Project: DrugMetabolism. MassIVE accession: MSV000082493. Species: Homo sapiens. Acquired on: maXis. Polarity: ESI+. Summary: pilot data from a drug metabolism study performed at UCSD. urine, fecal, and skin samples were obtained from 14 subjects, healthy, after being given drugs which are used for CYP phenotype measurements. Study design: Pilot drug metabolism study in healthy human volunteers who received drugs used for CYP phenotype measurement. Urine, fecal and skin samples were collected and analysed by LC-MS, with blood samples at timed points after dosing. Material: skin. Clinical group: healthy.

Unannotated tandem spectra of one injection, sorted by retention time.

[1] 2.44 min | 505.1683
505.1659: 100
432.1199: 5
425.9994: 6
422.1837: 5
337.1020: 11
321.1316: 5
315.1398: 7
303.0929: 8
295.1519: 7
283.1541: 9
271.0338: 5
267.1566: 14
261.1081: 11
233.0730: 15

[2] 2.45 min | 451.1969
435.2318: 30
433.1359: 19
422.1396: 19
348.1456: 22
347.1491: 100
341.1266: 23
329.1472: 19
301.0988: 23
281.1342: 30
261.0827: 25
227.0862: 25
181.0838: 29
175.0730: 26
143.0968: 22

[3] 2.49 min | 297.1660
297.1674: 100
295.1475: 6
295.1133: 7
287.0683: 6
284.0705: 4
281.1996: 5
279.1654: 6
279.1249: 5
279.0884: 4
275.1030: 4
225.0075: 6
221.1211: 4
193.1274: 4
127.1228: 4

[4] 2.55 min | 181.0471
181.0463: 100
171.0635: 5
163.1153: 3
157.9751: 3
155.0684: 8
149.0226: 5
142.0223: 9
125.0928: 4
123.0774: 3
123.0393: 8
109.0942: 4
105.0310: 3
95.0409: 4
83.0410: 4

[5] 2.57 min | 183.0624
183.0620: 100
170.0588: 9
160.0739: 22
160.0566: 14
159.9658: 9
159.0677: 17
155.0673: 43
151.0665: 50
142.0225: 10
140.0424: 34
127.1071: 9
123.0381: 28
95.0451: 20
75.0385: 9

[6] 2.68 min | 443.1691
443.1669: 100
441.2883: 4
441.2471: 14
441.2018: 6
441.1692: 6
440.6721: 4
283.1592: 6
249.1112: 7
243.0750: 4
233.0768: 13
187.0720: 5
155.0807: 4
143.1050: 4
141.0892: 4

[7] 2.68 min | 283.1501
283.1520: 100
281.1395: 11
267.1996: 5
265.1390: 7
248.1432: 5
211.0939: 7
195.0930: 9
167.0652: 8
157.0731: 6
156.0099: 15
137.0534: 5
133.0711: 7
123.0373: 41
83.0423: 6

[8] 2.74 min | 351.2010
349.1622: 38
319.0926: 16
311.0957: 10
310.0880: 100
309.9409: 11
265.1601: 12
210.1099: 9
194.2503: 10
188.1017: 15
177.1109: 9
166.0847: 29
144.0723: 34
133.0789: 29
89.0537: 68

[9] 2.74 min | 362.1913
362.1908: 100
360.6899: 2
360.1836: 2
360.0334: 1
359.1931: 2
307.1364: 1
287.0732: 1
286.1177: 2
285.1627: 1
219.0312: 1
177.1089: 2
155.1056: 1
143.0656: 1
87.0410: 2

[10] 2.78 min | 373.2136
212.1677: 11
211.1679: 100
209.1527: 9
193.1559: 32
191.1408: 15
175.1442: 18
166.0871: 12
144.0726: 8
137.0922: 7
135.1133: 15
133.0968: 13
133.0787: 7
119.0809: 8
109.0955: 9

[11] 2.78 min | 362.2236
307.1329: 12
221.1281: 18
221.0568: 10
215.0953: 10
177.1097: 46
155.0959: 28
142.0860: 21
137.0550: 18
133.0816: 100
124.0762: 55
111.0717: 11
102.0569: 17
90.0580: 11
89.0543: 64

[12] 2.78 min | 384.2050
384.2048: 100
382.6988: 4
382.2310: 5
382.1956: 6
382.1598: 3
381.7031: 4
297.1226: 3
291.0894: 3
268.0944: 5
267.1245: 4
249.1514: 3
156.1099: 2
146.1004: 3
137.0171: 3

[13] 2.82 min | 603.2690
433.1741: 6
416.1719: 24
415.1640: 100
365.1495: 11
337.1057: 11
321.1661: 7
305.1349: 6
292.1274: 7
291.1215: 19
263.0842: 6
245.0742: 13
167.0717: 7
141.0888: 8
123.0419: 7

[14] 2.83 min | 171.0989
171.0961: 12
155.1089: 5
155.0224: 9
153.0957: 17
139.0047: 8
135.0827: 7
125.0907: 80
117.0660: 7
107.0804: 23
97.0948: 100
91.0505: 9
83.0788: 40
79.0486: 17

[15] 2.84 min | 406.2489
387.1396: 11
263.0906: 16
243.1540: 13
221.1512: 17
177.1108: 42
155.0971: 41
146.0910: 13
142.0912: 10
133.0812: 100
124.0755: 58
107.0640: 11
102.0625: 37
89.0532: 74
80.0523: 12

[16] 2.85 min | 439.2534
437.2507: 37
437.2146: 27
283.1681: 11
254.1427: 22
232.1288: 18
221.1375: 14
210.1111: 17
188.0999: 100
177.1118: 40
166.0878: 79
144.0741: 77
133.0815: 74
124.0755: 12
89.0544: 55

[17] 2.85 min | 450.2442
450.2443: 100
447.7393: 6
447.2353: 6
439.7595: 3
439.2556: 3
431.2064: 1
254.1415: 1
210.1136: 2
188.1015: 2
166.0880: 3
144.0746: 2
133.0827: 3
122.0581: 1
89.0534: 2

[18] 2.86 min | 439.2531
437.2486: 100
324.1492: 9
254.1438: 10
243.1509: 9
239.1482: 9
210.1151: 17
199.1177: 11
188.1011: 38
181.0498: 9
177.1096: 16
166.0864: 43
144.0716: 35
133.0835: 54
89.0526: 52

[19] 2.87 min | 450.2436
450.2443: 100
448.2411: 2
439.2488: 5
375.0878: 2
276.1483: 2
255.1508: 3
199.1205: 6
188.1049: 3
177.1100: 8
166.0849: 3
144.0730: 2
133.0868: 5
89.0564: 5
80.0477: 2

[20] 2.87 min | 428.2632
426.2272: 18
221.1371: 30
209.1512: 11
199.1237: 36
177.1097: 77
175.1088: 11
155.0989: 21
134.0843: 18
133.0812: 83
124.0798: 16
115.0612: 13
102.0641: 34
90.0573: 15
89.0533: 100

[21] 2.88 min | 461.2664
461.2708: 16
459.1603: 10
450.7911: 12
387.1550: 12
232.1264: 26
221.1420: 19
210.1123: 52
199.1257: 19
188.1007: 100
177.1089: 82
166.0877: 62
144.0722: 57
133.0807: 98
89.0532: 74

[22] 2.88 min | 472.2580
472.2563: 100
470.2484: 2
469.7501: 7
469.2435: 6
461.7697: 2
461.2650: 3
232.1271: 2
210.1145: 2
188.1003: 4
177.1068: 2
166.0874: 5
144.0733: 4
133.0819: 4
89.0526: 4

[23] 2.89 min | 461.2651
461.2623: 38
254.1426: 11
232.1278: 18
210.1168: 31
199.1233: 20
188.0983: 43
178.1137: 10
177.1102: 62
166.0865: 50
155.0974: 10
144.0751: 49
133.0825: 60
90.0574: 9
89.0539: 100

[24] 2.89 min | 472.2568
472.2561: 100
470.2726: 9
469.7500: 5
469.2758: 11
461.2726: 4
265.1529: 5
221.1373: 4
199.1232: 5
177.1105: 17
166.0858: 6
155.0959: 7
144.0730: 5
133.0818: 24
89.0531: 19

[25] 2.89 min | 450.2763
448.1985: 13
435.1928: 12
296.0959: 12
243.1639: 16
211.1357: 21
199.1193: 22
177.1096: 54
155.0975: 43
146.0881: 17
133.0815: 100
124.0740: 26
102.0631: 39
90.0571: 12
89.0527: 40

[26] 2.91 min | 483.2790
481.2639: 20
481.2463: 19
254.1429: 25
232.1282: 31
221.1387: 20
210.1146: 25
188.1010: 71
177.1087: 45
175.0939: 14
166.0870: 59
144.0721: 41
133.0813: 71
90.0577: 14
89.0535: 100

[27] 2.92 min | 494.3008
491.2596: 12
283.1486: 12
233.0771: 12
221.1374: 23
199.1238: 26
177.1098: 60
155.0948: 28
151.0372: 10
133.0822: 100
124.0762: 14
102.0627: 11
89.0538: 66
87.0352: 8
80.0467: 9

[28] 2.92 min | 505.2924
502.7704: 17
483.2862: 13
254.1438: 27
243.1489: 23
233.0794: 24
232.1299: 35
221.1377: 29
188.1011: 58
178.1104: 10
177.1090: 33
166.0889: 39
144.0741: 44
133.0809: 100
89.0536: 81

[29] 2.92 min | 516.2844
516.2839: 100
514.2868: 3
513.7767: 6
513.2745: 10
505.7942: 3
307.1526: 3
305.1311: 2
211.1663: 4
209.1489: 3
193.1564: 3
166.0878: 3
144.0731: 3
133.0826: 3
89.0548: 4

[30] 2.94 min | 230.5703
225.0636: 21
215.0209: 47
212.0963: 4
207.0504: 23
197.0094: 32
181.0369: 6
178.9984: 19
163.0245: 22
160.9864: 9
150.0600: 18
149.0571: 21
145.0113: 8
106.0326: 13
105.0286: 100
